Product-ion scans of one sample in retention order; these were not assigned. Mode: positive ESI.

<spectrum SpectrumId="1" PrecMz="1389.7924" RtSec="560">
<mass_to_charge>138.053 139.057 168.062 169.065 186.074 204.083 205.086 264.265 350.139 366.134 367.135 512.190 513.192 514.194 518.484 519.488 520.503 536.496 537.498 698.544 699.545 860.595</mass_to_charge>
<i>15.2 3.5 19.3 4.7 16.0 100.0 9.2 10.9 8.9 38.6 5.6 51.3 15.7 3.5 9.4 5.5 3.6 27.1 7.1 8.5 5.2 6.2</i>
</spectrum>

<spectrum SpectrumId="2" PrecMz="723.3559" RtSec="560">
<mass_to_charge>126.053 138.052 168.064 184.069 185.075 186.072 204.083 230.983 252.264 264.263 265.271 278.999 280.992 322.999 325.078 339.014 366.133 368.183 381.030 422.053 424.045 537.491</mass_to_charge>
<i>25.9 74.1 54.6 97.8 30.9 57.2 64.2 16.7 23.8 100.0 28.3 59.8 18.4 16.0 19.0 16.2 32.6 16.7 27.9 32.8 22.2 17.6</i>
</spectrum>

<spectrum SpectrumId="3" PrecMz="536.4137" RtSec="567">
<mass_to_charge>111.083 155.014 184.892 186.078 214.172 219.037 234.037 239.961 245.237 265.249 267.163 271.983 272.955 336.030 364.398 365.405 365.443 382.408 383.409 458.775 462.381 536.420</mass_to_charge>
<i>11.4 14.7 19.9 13.3 13.8 11.2 11.6 11.6 11.8 12.0 13.1 11.2 12.5 12.0 100.0 18.2 11.6 18.0 11.4 12.9 19.7 23.4</i>
</spectrum>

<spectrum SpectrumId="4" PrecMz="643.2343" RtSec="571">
<mass_to_charge>178.118 184.057 184.868 243.072 258.900 264.253 267.185 294.092 332.262 333.260 335.264 372.432 375.133 376.143 406.704 439.955 537.955 599.311 622.254 633.530 640.327 643.234</mass_to_charge>
<i>3.9 10.8 3.9 3.8 4.5 4.0 3.9 4.7 8.5 5.0 4.2 5.1 10.9 5.0 4.1 3.9 4.9 5.0 5.9 4.3 4.1 100.0</i>
</spectrum>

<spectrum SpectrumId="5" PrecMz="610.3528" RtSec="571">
<mass_to_charge>97.091 98.974 106.041 123.105 126.054 154.995 159.982 173.006 184.057 242.028 251.070 260.026 301.114 302.195 392.340 425.361 425.425 426.363 427.370 438.355 439.364 505.329</mass_to_charge>
<i>7.6 8.0 5.6 4.1 3.5 15.0 3.4 21.6 5.9 4.1 3.6 5.4 6.6 3.8 4.9 100.0 3.7 27.2 3.4 16.5 11.0 4.4</i>
</spectrum>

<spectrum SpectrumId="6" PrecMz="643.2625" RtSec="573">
<mass_to_charge>105.072 133.092 150.139 179.966 184.063 186.072 209.115 215.945 231.198 242.142 323.204 335.217 376.152 383.201 384.167 409.232 477.982 491.240 577.781 598.290 640.476 643.266</mass_to_charge>
<i>9.1 12.5 10.7 9.9 11.5 9.4 10.5 11.0 10.4 11.3 9.1 9.1 14.5 13.4 12.1 9.4 9.1 14.7 9.3 9.1 9.3 100.0</i>
</spectrum>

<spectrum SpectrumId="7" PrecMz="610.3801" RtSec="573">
<mass_to_charge>97.094 98.896 106.045 155.005 173.013 184.064 212.231 242.042 260.040 278.269 293.182 304.254 349.336 351.338 357.086 425.379 425.432 426.384 427.389 438.373 505.342 517.062</mass_to_charge>
<i>3.7 3.8 5.3 13.4 27.4 12.8 4.0 5.3 5.0 3.9 3.8 3.9 3.7 5.2 4.3 100.0 8.8 42.8 4.8 20.4 6.8 3.9</i>
</spectrum>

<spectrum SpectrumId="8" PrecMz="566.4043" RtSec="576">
<mass_to_charge>97.100 98.985 125.134 155.007 198.043 216.053 217.063 282.967 321.138 344.101 391.153 394.391 395.408 396.408 404.050 409.386 413.373 425.388 425.450 426.392 447.765 449.319</mass_to_charge>
<i>6.7 6.3 6.5 8.2 6.3 11.1 6.7 7.1 6.5 6.1 6.3 22.8 10.7 6.7 7.0 9.2 9.0 100.0 6.7 31.7 6.8 6.4</i>
</spectrum>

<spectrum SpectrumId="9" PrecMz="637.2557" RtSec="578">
<mass_to_charge>147.104 159.067 184.057 189.150 227.031 239.027 295.081 336.997 337.997 393.055 394.056 411.058 449.106 469.077 525.139 526.143 527.137 581.197 581.261 582.200 583.202 637.254</mass_to_charge>
<i>10.3 3.3 4.9 4.2 4.0 8.3 3.6 35.2 4.9 36.7 8.2 3.4 3.8 11.8 31.7 10.1 4.5 100.0 5.6 28.7 6.2 35.1</i>
</spectrum>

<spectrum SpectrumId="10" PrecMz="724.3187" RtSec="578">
<mass_to_charge>138.045 168.049 184.059 186.064 202.966 204.070 259.981 266.262 278.976 280.981 284.280 320.991 332.116 332.997 354.164 381.000 382.990 422.029 520.465 538.478 659.235 721.438</mass_to_charge>
<i>32.0 33.1 41.3 23.7 17.9 100.0 19.3 14.0 15.1 15.3 19.1 17.2 15.0 15.7 16.4 40.4 22.2 33.6 14.6 49.9 15.3 14.2</i>
</spectrum>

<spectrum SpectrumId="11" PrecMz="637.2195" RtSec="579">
<mass_to_charge>147.097 239.014 336.979 337.980 393.033 394.037 469.053 525.109 526.111 581.165 582.167 583.170 637.220</mass_to_charge>
<i>9.0 5.1 39.0 4.1 43.9 7.9 9.6 41.4 10.3 100.0 32.5 6.7 29.6</i>
</spectrum>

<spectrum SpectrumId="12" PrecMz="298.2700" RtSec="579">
<mass_to_charge>91.042 97.087 102.077 107.073 114.076 116.091 119.941 130.106 133.048 145.050 150.047 158.132 167.119 207.054 209.067 210.853 214.188 243.830 257.204 269.129 280.259 298.270</mass_to_charge>
<i>3.1 2.1 10.3 1.5 2.9 3.9 1.7 2.0 1.6 1.7 1.6 2.5 1.6 1.6 1.6 2.0 2.0 1.5 1.6 1.7 1.7 100.0</i>
</spectrum>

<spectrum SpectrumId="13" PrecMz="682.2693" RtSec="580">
<mass_to_charge>147.098 184.047 336.977 337.979 393.032 394.035 395.037 470.050 525.110 526.115 527.113 581.165 582.166 583.171 584.168 637.219 638.221 639.220 639.298 640.224 643.228 682.274</mass_to_charge>
<i>17.2 7.6 25.0 21.9 34.6 21.4 7.5 8.6 20.1 31.4 15.9 51.5 100.0 29.8 13.3 34.9 84.0 27.5 5.9 7.7 6.6 6.2</i>
</spectrum>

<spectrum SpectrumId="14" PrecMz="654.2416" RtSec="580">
<mass_to_charge>147.098 239.016 295.068 336.977 393.032 394.036 469.051 525.107 526.109 581.162 582.166 583.167 637.218 638.219 639.223</mass_to_charge>
<i>5.7 3.3 4.1 13.9 22.9 4.1 4.6 24.8 7.4 100.0 29.0 6.9 65.2 30.0 5.5</i>
</spectrum>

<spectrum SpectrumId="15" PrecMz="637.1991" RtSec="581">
<mass_to_charge>147.092 239.006 336.967 337.970 393.019 394.022 469.037 525.091 526.093 581.144 582.147 583.148 637.197</mass_to_charge>
<i>7.4 5.6 36.4 4.2 39.8 6.2 7.5 34.0 9.5 100.0 28.7 5.4 28.7</i>
</spectrum>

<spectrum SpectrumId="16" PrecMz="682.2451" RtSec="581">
<mass_to_charge>147.090 184.041 239.005 336.966 337.969 393.018 394.021 450.088 469.040 470.037 525.089 526.093 527.093 581.143 582.144 583.148 584.146 637.196 637.264 638.198 639.202 640.200</mass_to_charge>
<i>5.0 5.0 7.2 24.5 13.7 23.6 19.6 3.4 4.8 5.8 17.1 24.9 9.2 50.3 100.0 40.4 12.5 32.2 5.2 57.4 32.2 4.9</i>
</spectrum>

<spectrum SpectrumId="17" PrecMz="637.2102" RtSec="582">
<mass_to_charge>147.094 239.009 336.973 337.975 393.026 394.028 469.045 525.100 526.103 581.154 582.156 583.158 637.207</mass_to_charge>
<i>10.0 6.1 46.3 4.8 43.5 7.2 11.3 37.2 9.4 100.0 27.6 5.7 26.4</i>
</spectrum>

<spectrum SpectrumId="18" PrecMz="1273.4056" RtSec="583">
<mass_to_charge>525.099 581.152 582.156 583.161 637.207 638.209 639.211 659.186</mass_to_charge>
<i>5.9 51.5 18.9 5.0 100.0 40.9 9.6 5.9</i>
</spectrum>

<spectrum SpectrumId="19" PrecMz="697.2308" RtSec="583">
<mass_to_charge>147.094 336.971 393.024 525.103 581.154 582.156 637.207 638.209 659.186 660.187</mass_to_charge>
<i>3.7 4.0 6.8 4.8 25.0 7.4 14.0 6.7 100.0 19.5</i>
</spectrum>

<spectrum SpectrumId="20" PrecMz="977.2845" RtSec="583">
<mass_to_charge>581.147 582.159 637.208 638.207 659.185 660.186 661.190 677.192</mass_to_charge>
<i>3.3 3.3 10.7 6.7 100.0 33.5 9.5 3.7</i>
</spectrum>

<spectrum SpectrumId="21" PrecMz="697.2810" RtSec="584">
<mass_to_charge>138.043 145.037 184.061 204.070 302.281 336.998 366.111 525.140 526.139 538.471 539.472 540.479 557.498 558.495 581.202 582.199 637.250 638.255 659.231 660.233 661.201 677.238</mass_to_charge>
<i>11.2 6.1 6.8 10.7 5.4 5.6 7.9 12.4 10.3 9.1 8.4 5.3 7.3 7.1 15.4 12.4 21.3 8.9 100.0 8.9 5.8 6.3</i>
</spectrum>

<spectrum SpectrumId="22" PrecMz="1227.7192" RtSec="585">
<mass_to_charge>126.050 186.069 204.081 205.084 236.229 264.260 265.264 282.270 366.124 502.480 503.488 520.492 521.496 522.499 538.502 539.504 682.540 844.584 845.592 1006.637 1007.642 1209.702</mass_to_charge>
<i>10.0 22.4 83.2 14.3 4.9 61.2 7.7 9.8 9.0 21.3 7.2 100.0 35.4 8.3 7.6 6.2 9.7 16.0 4.9 8.0 8.5 6.5</i>
</spectrum>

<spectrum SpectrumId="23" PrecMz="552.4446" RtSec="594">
<mass_to_charge>142.025 149.136 155.013 188.109 191.953 204.999 209.049 233.037 255.070 264.274 301.193 337.390 373.272 378.413 379.414 380.417 396.424 397.423 477.390 533.414 550.435 550.642</mass_to_charge>
<i>12.4 9.6 23.3 11.0 9.0 9.1 9.9 10.0 9.7 11.1 10.6 11.7 9.9 100.0 30.7 17.3 41.3 14.0 12.0 15.7 20.1 9.7</i>
</spectrum>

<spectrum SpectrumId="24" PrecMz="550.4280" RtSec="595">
<mass_to_charge>98.987 155.012 155.036 191.769 290.966 311.295 313.754 321.017 341.316 377.720 378.413 379.414 380.424 381.209 396.425 396.476 397.427 399.033 476.388 532.415 548.059 550.425</mass_to_charge>
<i>8.0 17.9 4.5 5.6 7.7 5.7 5.0 4.2 4.4 6.0 100.0 31.6 4.8 4.2 42.2 5.1 13.0 5.1 16.3 11.1 4.4 25.9</i>
</spectrum>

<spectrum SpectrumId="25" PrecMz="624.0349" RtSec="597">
<mass_to_charge>393.968 455.987 475.991 477.989 540.006 558.015 622.029</mass_to_charge>
<i>4.4 3.7 4.5 6.0 15.6 4.3 100.0</i>
</spectrum>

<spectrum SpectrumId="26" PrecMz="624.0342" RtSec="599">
<mass_to_charge>393.971 475.992 477.989 540.005 558.016 622.029 624.031</mass_to_charge>
<i>4.4 3.4 6.3 14.4 5.6 100.0 3.7</i>
</spectrum>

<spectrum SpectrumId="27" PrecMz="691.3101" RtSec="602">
<mass_to_charge>121.102 136.074 176.994 184.072 221.137 252.091 281.816 284.294 325.111 359.189 361.173 423.184 436.207 450.019 523.526 542.757 616.129 635.250 663.090 671.329 679.742 691.311</mass_to_charge>
<i>3.4 2.9 2.7 16.0 3.1 2.7 2.8 3.6 3.2 2.7 3.0 3.1 2.7 2.7 3.1 3.0 2.7 7.1 2.7 3.9 2.8 100.0</i>
</spectrum>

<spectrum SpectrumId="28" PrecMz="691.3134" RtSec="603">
<mass_to_charge>124.023 184.071 185.096 211.101 240.877 252.263 280.152 326.002 347.214 377.053 393.180 433.933 465.218 473.106 473.289 496.316 545.304 635.260 680.995 688.391 689.508 691.313</mass_to_charge>
<i>4.8 13.1 4.4 5.0 4.5 4.4 5.6 4.9 4.8 4.9 4.6 4.6 5.1 4.6 5.9 4.9 5.3 6.9 4.6 4.9 4.9 100.0</i>
</spectrum>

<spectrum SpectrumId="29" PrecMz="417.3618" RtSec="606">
<mass_to_charge>57.949 95.081 122.073 123.079 124.084 141.952 151.071 151.980 152.077 157.098 161.917 184.069 185.002 199.149 201.157 213.070 244.100 311.286 315.776 333.034 391.217 402.190</mass_to_charge>
<i>4.0 4.1 4.2 11.6 4.9 4.1 100.0 4.1 7.7 5.8 4.1 4.9 4.0 4.5 3.8 4.4 3.8 11.1 4.2 4.5 4.7 4.9</i>
</spectrum>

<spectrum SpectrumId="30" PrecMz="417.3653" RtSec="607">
<mass_to_charge>95.081 99.042 105.069 116.060 116.989 121.099 123.077 126.967 140.969 143.892 145.096 150.865 151.073 152.079 184.069 256.950 311.192 311.292 312.295 338.191 373.151 415.307</mass_to_charge>
<i>6.9 4.6 5.0 5.6 5.7 5.4 10.3 5.6 4.4 6.1 5.3 4.4 100.0 7.5 4.6 4.6 4.7 10.0 4.5 8.0 4.7 6.0</i>
</spectrum>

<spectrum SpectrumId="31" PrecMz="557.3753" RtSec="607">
<mass_to_charge>151.085 156.086 184.072 187.067 217.083 218.082 231.015 238.059 247.098 248.096 266.257 299.137 317.175 325.215 326.974 387.044 391.204 395.284 478.322 482.371 514.396 528.828</mass_to_charge>
<i>9.7 9.6 9.9 11.3 100.0 17.5 10.4 10.9 10.5 11.2 11.2 10.7 10.2 10.2 10.4 9.6 10.2 9.7 10.5 22.8 15.1 10.4</i>
</spectrum>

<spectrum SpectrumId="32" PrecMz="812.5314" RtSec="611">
<mass_to_charge>146.979 184.071 304.090 339.282 376.104 388.185 441.232 500.306 541.381 542.380 572.330 611.459 629.466 630.467 665.372 666.373 724.443 725.447 726.444 735.447 753.458 812.529</mass_to_charge>
<i>32.5 100.0 22.4 13.1 11.6 13.2 19.5 10.6 32.9 12.6 11.4 24.0 44.2 26.7 49.0 28.7 57.0 29.8 12.7 12.6 18.1 21.5</i>
</spectrum>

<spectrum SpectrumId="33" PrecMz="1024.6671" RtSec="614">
<mass_to_charge>252.266 256.262 264.266 265.270 282.276 490.494 502.493 503.498 520.503 521.507 522.506 682.555 844.610 1006.650 1007.659</mass_to_charge>
<i>9.1 4.5 100.0 13.8 15.7 4.3 20.1 3.8 84.4 30.5 7.4 5.8 4.3 9.6 3.6</i>
</spectrum>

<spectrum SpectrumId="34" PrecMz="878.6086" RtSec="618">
<mass_to_charge>184.071 185.074 222.082 252.265 264.266 265.268 272.254 282.279 406.464 506.489 507.493 518.487 519.483 520.508 536.495 537.500 556.524 689.636 689.688 698.544 860.586 861.613</mass_to_charge>
<i>100.0 7.3 5.6 13.1 68.2 19.1 9.7 8.6 4.8 18.9 8.7 33.2 14.6 14.8 36.5 15.5 5.7 5.1 5.0 5.5 7.3 5.8</i>
</spectrum>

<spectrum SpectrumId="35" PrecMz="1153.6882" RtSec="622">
<mass_to_charge>252.258 256.073 264.262 265.263 274.084 275.090 282.269 283.269 292.092 490.482 502.486 503.488 520.492 521.496 522.498 538.501 682.542 683.543 844.586 845.593 1135.669 1136.666</mass_to_charge>
<i>4.8 7.4 76.7 20.3 23.5 4.1 13.3 4.3 20.0 3.6 20.3 5.7 100.0 34.1 11.7 4.2 27.9 9.6 8.7 7.2 3.8 4.9</i>
</spectrum>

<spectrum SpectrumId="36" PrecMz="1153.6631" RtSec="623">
<mass_to_charge>167.026 184.067 252.256 256.071 264.255 265.260 274.079 275.082 282.266 292.088 490.475 502.471 503.475 504.481 520.483 521.485 522.491 538.489 539.503 682.529 683.528 844.575</mass_to_charge>
<i>4.3 4.2 8.1 6.3 65.9 16.1 27.2 7.3 12.3 14.0 6.1 20.9 10.2 5.8 100.0 38.0 8.6 4.2 3.5 26.0 9.2 5.6</i>
</spectrum>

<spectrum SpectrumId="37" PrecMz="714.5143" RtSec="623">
<mass_to_charge>95.083 184.065 203.172 250.240 251.244 262.239 263.244 264.253 279.256 280.248 504.457 516.449 517.456 518.467 519.472 529.457 534.462 535.464 696.509 697.501</mass_to_charge>
<i>3.3 6.2 3.2 39.1 6.5 100.0 22.7 5.1 5.5 17.3 10.6 27.6 14.1 5.4 3.2 5.0 16.0 6.1 4.3 3.4</i>
</spectrum>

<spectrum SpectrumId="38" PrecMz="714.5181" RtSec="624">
<mass_to_charge>109.096 147.108 184.064 250.240 262.241 263.245 264.251 272.246 280.251 504.454 505.457 516.453 517.458 518.465 534.462 535.466 536.468 696.512 697.510</mass_to_charge>
<i>4.5 3.3 5.4 39.3 100.0 17.3 8.5 4.1 13.7 8.0 3.1 28.4 7.8 5.3 12.1 9.4 3.1 4.5 3.2</i>
</spectrum>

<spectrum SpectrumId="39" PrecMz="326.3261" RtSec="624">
<mass_to_charge>97.060 100.080 102.087 123.106 135.107 144.128 158.146 184.801 192.866 198.906 215.881 226.848 234.885 243.874 244.094 251.901 256.251 257.255 285.267 310.299 324.212 326.327</mass_to_charge>
<i>7.5 7.5 11.2 6.8 11.8 6.8 9.8 6.9 12.0 7.5 8.6 7.0 6.6 9.3 8.4 6.8 70.4 16.5 15.2 7.1 6.9 100.0</i>
</spectrum>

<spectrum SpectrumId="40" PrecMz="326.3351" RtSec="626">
<mass_to_charge>97.061 115.962 119.088 131.126 139.108 173.149 186.927 188.922 193.864 201.079 218.873 222.896 223.889 229.898 230.864 256.257 257.259 258.254 261.931 285.276 324.655 326.334</mass_to_charge>
<i>10.1 19.7 10.1 8.6 10.1 7.8 8.4 7.7 8.5 8.9 7.7 8.2 8.4 9.2 11.9 63.6 22.4 7.7 8.2 10.0 8.0 100.0</i>
</spectrum>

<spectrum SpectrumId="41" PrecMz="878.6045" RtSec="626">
<mass_to_charge>184.071 185.076 222.082 252.265 253.271 264.264 265.267 272.253 282.273 283.275 506.490 507.483 518.484 519.485 520.499 536.495 537.496 538.497 689.629 690.636 860.593 861.598</mass_to_charge>
<i>76.2 6.4 5.5 16.3 9.1 100.0 14.7 6.7 19.0 6.8 8.9 7.6 54.6 9.6 9.2 67.3 34.6 17.6 10.4 7.0 12.2 8.0</i>
</spectrum>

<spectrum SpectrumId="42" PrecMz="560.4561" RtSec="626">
<mass_to_charge>133.066 137.060 149.158 165.095 184.067 210.041 222.141 223.146 272.937 282.951 289.922 322.139 335.005 337.266 353.192 361.036 369.152 429.123 441.109 558.365 558.426 560.457</mass_to_charge>
<i>7.4 8.4 8.9 11.2 17.6 7.9 7.4 8.9 9.0 7.9 8.4 8.6 8.6 7.4 8.4 7.8 7.6 7.4 8.4 8.3 20.7 100.0</i>
</spectrum>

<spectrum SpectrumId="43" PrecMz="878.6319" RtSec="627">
<mass_to_charge>125.004 184.075 247.249 252.273 253.272 264.273 265.274 272.261 282.110 282.282 283.289 506.498 507.498 518.502 519.504 520.515 536.511 537.516 538.513 690.658 860.620 861.627</mass_to_charge>
<i>5.9 54.6 8.6 28.1 9.6 100.0 26.5 11.0 6.9 12.3 8.0 23.6 11.5 63.5 18.1 10.2 55.5 30.5 5.9 9.3 15.3 7.8</i>
</spectrum>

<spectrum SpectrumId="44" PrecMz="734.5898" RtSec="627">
<mass_to_charge>180.146 184.077 252.272 264.272 265.259 272.262 279.268 282.283 283.286 300.293 301.298 314.272 318.307 335.262 518.499 536.513 537.511 554.522 555.526 556.528 572.533 573.537</mass_to_charge>
<i>5.8 19.2 8.5 30.3 16.7 17.1 7.7 99.0 21.0 34.8 6.3 6.6 9.6 11.2 7.8 20.7 7.3 100.0 36.2 5.7 43.4 22.1</i>
</spectrum>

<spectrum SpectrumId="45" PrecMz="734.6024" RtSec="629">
<mass_to_charge>184.082 252.277 253.282 264.277 265.263 270.288 272.266 282.289 283.292 300.300 301.303 314.281 318.313 335.267 518.517 536.521 537.527 554.532 555.537 556.543 572.544 573.547</mass_to_charge>
<i>5.6 4.3 5.7 33.3 12.5 5.4 13.1 87.0 12.4 40.7 10.0 7.1 7.5 7.4 6.0 22.7 8.2 100.0 32.3 12.4 48.2 32.9</i>
</spectrum>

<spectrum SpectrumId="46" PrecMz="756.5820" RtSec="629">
<mass_to_charge>91.062 125.004 151.117 155.115 184.079 185.080 250.091 266.228 277.228 293.220 328.246 334.158 337.280 343.322 367.260 451.382 455.051 547.055 579.491 615.519 691.583 756.583</mass_to_charge>
<i>3.7 5.0 6.0 3.9 28.6 6.0 3.9 3.5 5.1 3.5 3.8 4.4 3.6 3.9 6.1 3.6 3.8 3.5 3.9 10.0 4.2 100.0</i>
</spectrum>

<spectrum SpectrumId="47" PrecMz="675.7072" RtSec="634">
<mass_to_charge>109.106 111.122 114.096 121.106 128.113 135.123 149.139 163.155 170.161 212.210 226.226 303.318 304.321 321.330 322.333 338.358 339.361 340.364</mass_to_charge>
<i>3.2 4.0 3.3 3.6 3.4 5.2 5.3 4.3 3.4 3.5 3.3 14.6 3.8 28.4 6.4 100.0 25.1 3.3</i>
</spectrum>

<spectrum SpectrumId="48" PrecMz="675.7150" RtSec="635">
<mass_to_charge>97.106 109.107 111.123 114.097 121.108 128.113 135.124 142.130 149.140 156.147 163.157 170.163 184.179 226.228 240.245 254.261 303.321 304.324 321.333 322.336 338.362 339.364</mass_to_charge>
<i>4.3 6.0 6.2 6.0 5.0 5.0 9.9 5.0 7.8 4.7 5.9 4.2 4.1 4.5 4.3 4.3 24.6 5.1 47.4 9.6 100.0 40.5</i>
</spectrum>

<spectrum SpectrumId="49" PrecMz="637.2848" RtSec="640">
<mass_to_charge>121.098 133.093 147.112 159.110 175.006 181.058 184.068 265.266 271.195 295.101 301.129 370.174 388.203 449.135 449.681 450.135 451.130 454.413 525.161 581.228 582.229 637.283</mass_to_charge>
<i>5.6 6.0 6.9 4.3 4.9 3.6 10.2 3.7 3.2 3.5 7.8 5.3 3.4 36.2 3.4 4.2 4.0 3.7 4.6 12.5 6.6 100.0</i>
</spectrum>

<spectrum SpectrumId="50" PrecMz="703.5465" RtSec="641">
<mass_to_charge>124.997 184.067 185.070 238.244 250.244 251.246 252.260 264.260 265.263 504.463 505.462 522.475 523.471</mass_to_charge>
<i>3.6 100.0 7.6 4.6 13.4 6.9 4.1 14.2 4.3 5.3 3.9 3.3 3.7</i>
</spectrum>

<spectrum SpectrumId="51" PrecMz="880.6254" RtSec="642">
<mass_to_charge>184.072 185.075 266.282 267.285 272.255 284.291 285.298 302.303 520.504 538.513 538.594 539.516 540.521 541.522 556.524 557.527 558.528 617.497 618.508</mass_to_charge>
<i>22.1 6.9 9.1 3.8 13.4 18.0 5.3 4.7 5.8 100.0 8.1 42.9 6.0 3.1 88.8 35.3 6.4 5.4 4.0</i>
</spectrum>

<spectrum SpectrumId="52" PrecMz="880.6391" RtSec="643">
<mass_to_charge>184.074 266.286 267.287 272.260 284.296 285.296 302.307 520.510 538.521 539.527 540.529 541.529 556.532 557.536 558.541</mass_to_charge>
<i>20.6 8.6 3.7 16.6 20.7 4.2 4.2 15.1 100.0 38.3 15.4 3.1 68.0 30.7 5.6</i>
</spectrum>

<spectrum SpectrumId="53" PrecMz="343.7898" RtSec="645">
<mass_to_charge>95.087 125.000 166.064 184.075 185.079 256.266 264.270 265.272</mass_to_charge>
<i>3.6 20.8 7.2 100.0 12.9 6.2 65.0 22.2</i>
</spectrum>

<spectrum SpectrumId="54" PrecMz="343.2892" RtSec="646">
<mass_to_charge>98.988 123.120 125.001 166.062 184.075 185.078 264.270 265.274</mass_to_charge>
<i>3.6 3.2 42.2 7.3 100.0 12.3 69.2 14.4</i>
</spectrum>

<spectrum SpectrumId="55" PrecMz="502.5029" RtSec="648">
<mass_to_charge>94.066 112.995 122.073 123.112 162.956 184.077 210.263 212.051 221.099 224.057 233.171 237.847 264.271 265.272 293.155 294.153 402.077 411.938 429.003 461.001 465.300 500.390</mass_to_charge>
<i>11.3 9.4 8.7 10.2 9.0 11.3 8.5 10.8 8.7 10.8 10.7 8.9 100.0 30.9 10.2 9.2 8.5 9.5 10.7 13.3 9.0 9.5</i>
</spectrum>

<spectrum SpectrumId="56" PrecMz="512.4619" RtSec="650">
<mass_to_charge>95.088 109.103 110.949 123.120 144.101 181.043 184.070 189.126 264.262 283.900 314.171 316.122 323.133 333.346 362.251 369.754 371.750 398.370 401.156 453.389 498.256 512.461</mass_to_charge>
<i>12.3 7.3 7.5 8.0 8.1 7.0 10.1 7.8 11.3 8.1 7.3 6.9 8.0 9.6 8.4 7.5 9.2 6.8 7.0 18.2 6.9 100.0</i>
</spectrum>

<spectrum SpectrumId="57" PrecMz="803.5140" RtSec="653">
<mass_to_charge>104.108 125.002 146.985 184.076 185.080 264.272 265.992 267.000 268.004 284.004 285.008 502.504 520.517 521.277 521.524 690.405 767.497 801.603</mass_to_charge>
<i>4.6 3.1 3.1 100.0 10.7 6.4 11.1 14.5 4.6 40.8 5.8 7.7 13.1 5.9 3.1 4.0 3.2 4.3</i>
</spectrum>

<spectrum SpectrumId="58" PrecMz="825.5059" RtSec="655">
<mass_to_charge>104.111 146.985 184.078 185.078 281.263 284.003 303.995 305.989 306.993 307.991 309.171 502.531 524.268 540.485 639.515 640.526 641.529 642.526 648.487 708.575 765.533 825.510</mass_to_charge>
<i>6.7 10.1 100.0 9.7 3.7 5.1 3.3 58.6 15.4 5.6 3.3 3.3 3.2 3.7 9.2 4.7 5.0 5.8 4.2 4.8 3.5 13.3</i>
</spectrum>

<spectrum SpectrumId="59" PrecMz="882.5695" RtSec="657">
<mass_to_charge>58.021 172.084 182.205 184.073 185.075 202.050 222.086 223.089 230.140 266.290 282.110 327.187 341.118 349.927 425.209 435.192 466.226 494.257 520.501 538.521 539.520 556.525</mass_to_charge>
<i>3.5 3.8 3.6 100.0 15.2 3.9 11.8 5.0 3.7 5.7 5.8 3.6 8.1 4.0 4.7 4.1 5.0 4.5 3.7 5.2 4.2 3.7</i>
</spectrum>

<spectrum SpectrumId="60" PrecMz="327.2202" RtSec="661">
<mass_to_charge>119.080 125.065 133.104 149.128 169.863 177.167 178.979 185.113 192.868 202.865 215.894 217.879 228.142 230.864 233.893 235.886 249.275 256.880 281.900 284.281 325.203 327.223</mass_to_charge>
<i>9.8 10.7 13.7 15.3 10.5 11.9 11.4 10.4 12.8 10.9 11.8 18.9 10.7 28.8 11.2 20.5 10.2 11.2 10.4 12.3 10.4 100.0</i>
</spectrum>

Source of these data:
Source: Homo sapiens
Acquired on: maXis
Method: organic extract, maXis
Material: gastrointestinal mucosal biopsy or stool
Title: Human dataset
MassIVE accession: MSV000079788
